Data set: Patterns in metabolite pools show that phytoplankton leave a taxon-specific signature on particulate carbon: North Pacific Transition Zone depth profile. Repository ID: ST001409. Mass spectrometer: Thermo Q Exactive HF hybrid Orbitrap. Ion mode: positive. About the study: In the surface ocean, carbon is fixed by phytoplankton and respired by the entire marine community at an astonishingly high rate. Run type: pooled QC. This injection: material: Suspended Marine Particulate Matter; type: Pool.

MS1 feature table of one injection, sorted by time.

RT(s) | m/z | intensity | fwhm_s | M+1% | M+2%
335 | 193.134 | 1.8e5 | 391 | - | -
335 | 93.058 | 1.7e5 | 22 | - | -
335 | 137.637 | 1.6e5 | 15 | 36 | -
335 | 210.160 | 1.3e5 | 398 | - | -
335 | 78.034 | 1.0e5 | 18 | - | -
335 | 241.003 | 9.1e4 | 25 | - | -
335 | 356.938 | 6.9e4 | 57 | - | -
335 | 155.118 | 6.7e4 | 70 | - | -
335 | 141.102 | 6.0e4 | 239 | - | -
335 | 329.936 | 5.7e4 | 16 | - | -
335 | 92.050 | 5.3e4 | 17 | - | -
335 | 126.086 | 5.1e4 | 68 | - | -
335 | 71.061 | 4.4e4 | 25 | - | -
335 | 492.324 | 3.1e4 | 7 | - | -
336 | 385.110 | 1.6e5 | 10 | - | -
336 | 407.092 | 1.1e5 | 12 | - | -
336 | 297.160 | 6.9e4 | 161 | - | -
336 | 127.033 | 5.8e4 | 50 | - | -
336 | 219.124 | 5.6e4 | 260 | - | -
336 | 259.255 | 5.0e4 | 76 | - | -
336 | 336.326 | 4.9e4 | 73 | - | -
337 | 235.075 | 1.6e5 | 15 | - | -
337 | 138.175 | 8.5e4 | 8 | - | -
337 | 244.133 | 5.0e4 | 235 | - | -
337 | 91.042 | 5.0e4 | 15 | - | -
337 | 136.076 | 4.7e4 | 28 | - | -
337 | 131.162 | 4.6e4 | 46 | - | -
337 | 146.118 | 4.4e4 | 6 | - | -
337 | 90.056 | 4.3e4 | 75 | - | -
337 | 212.033 | 4.1e4 | 27 | - | -
338 | 618.179 | 9.9e4 | 13 | - | -
338 | 102.075 | 7.2e4 | 164 | - | -
338 | 128.107 | 5.4e4 | 70 | - | -
338 | 488.844 | 5.3e4 | 18 | - | -
338 | 177.077 | 4.9e4 | 46 | - | -
338 | 240.123 | 3.9e4 | 11 | - | -
339 | 196.004 | 8.3e4 | 15 | - | -
339 | 124.040 | 5.3e4 | 86 | - | -
340 | 164.118 | 5.3e4 | 77 | - | -
341 | 134.090 | 1.4e5 | 9 | - | -
341 | 189.002 | 4.6e4 | 37 | - | -
341 | 187.097 | 3.8e4 | 19 | - | -
342 | 194.129 | 7.0e4 | 112 | - | -
342 | 145.076 | 5.7e4 | 66 | - | -
342 | 137.936 | 5.6e4 | 6 | - | -
342 | 204.113 | 4.7e4 | 62 | - | -
342 | 106.053 | 4.5e4 | 9 | - | -
342 | 132.066 | 4.4e4 | 21 | - | -
342 | 133.076 | 4.2e4 | 57 | - | -
342 | 152.948 | 3.8e4 | 6 | - | -
342 | 115.051 | 3.5e4 | 10 | - | -
342 | 209.129 | 3.5e4 | 7 | - | -
343 | 158.118 | 2.0e5 | 27 | - | -
343 | 135.097 | 1.2e5 | 10 | - | -
343 | 182.105 | 6.1e4 | 23 | - | -
343 | 421.233 | 3.9e4 | 19 | - | -
344 | 190.957 | 2.7e5 | 94 | - | -
344 | 133.084 | 8.5e4 | 25 | - | -
344 | 188.128 | 5.2e4 | 74 | - | -
344 | 115.095 | 4.1e4 | 17 | - | -
344 | 95.086 | 4.1e4 | 8 | - | -
345 | 207.124 | 1.3e5 | 400 | - | -
345 | 195.124 | 6.2e4 | 111 | - | -
345 | 138.091 | 5.1e4 | 62 | - | -
345 | 658.251 | 5.0e4 | 47 | - | -
345 | 82.066 | 4.4e4 | 46 | - | -
345 | 166.050 | 3.3e4 | 6 | - | -
346 | 176.093 | 3.5e4 | 8 | - | -
346 | 180.096 | 9.8e4 | 25 | - | -
346 | 277.199 | 5.9e4 | 75 | - | -
346 | 284.197 | 4.4e4 | 24 | - | -
346 | 154.086 | 3.5e4 | 11 | - | -
346 | 314.146 | 3.5e4 | 15 | - | -
347 | 182.109 | 8.3e4 | 24 | - | -
347 | 126.055 | 4.0e4 | 36 | - | -
348 | 191.129 | 4.5e4 | 91 | - | -
348 | 178.986 | 3.9e4 | 6 | - | -
348 | 89.108 | 3.4e4 | 6 | - | -
349 | 253.093 | 5.0e4 | 40 | - | -
349 | 63.058 | 4.9e4 | 57 | - | -
349 | 275.937 | 4.0e4 | 16 | - | -
349 | 112.059 | 3.6e4 | 7 | - | -
350 | 214.127 | 4.5e4 | 15 | - | -
350 | 121.072 | 3.8e4 | 12 | - | -
350 | 336.148 | 3.7e4 | 15 | - | -
350 | 340.123 | 3.5e4 | 12 | - | -
350 | 166.117 | 3.5e4 | 7 | - | -
351 | 144.066 | 5.3e4 | 58 | - | -
351 | 656.754 | 4.2e4 | 37 | - | -
351 | 274.274 | 3.6e4 | 35 | - | -
351 | 165.139 | 3.6e4 | 11 | - | -
352 | 209.103 | 3.4e4 | 8 | - | -
353 | 107.050 | 6.1e4 | 47 | - | -
353 | 461.139 | 4.9e4 | 26 | - | -
353 | 193.144 | 3.9e4 | 58 | - | -
353 | 150.091 | 3.3e4 | 21 | - | -
354 | 134.090 | 1.5e5 | 18 | - | -
354 | 195.113 | 5.1e4 | 70 | - | -
354 | 234.134 | 4.4e4 | 25 | - | -
354 | 206.129 | 3.8e4 | 14 | - | -
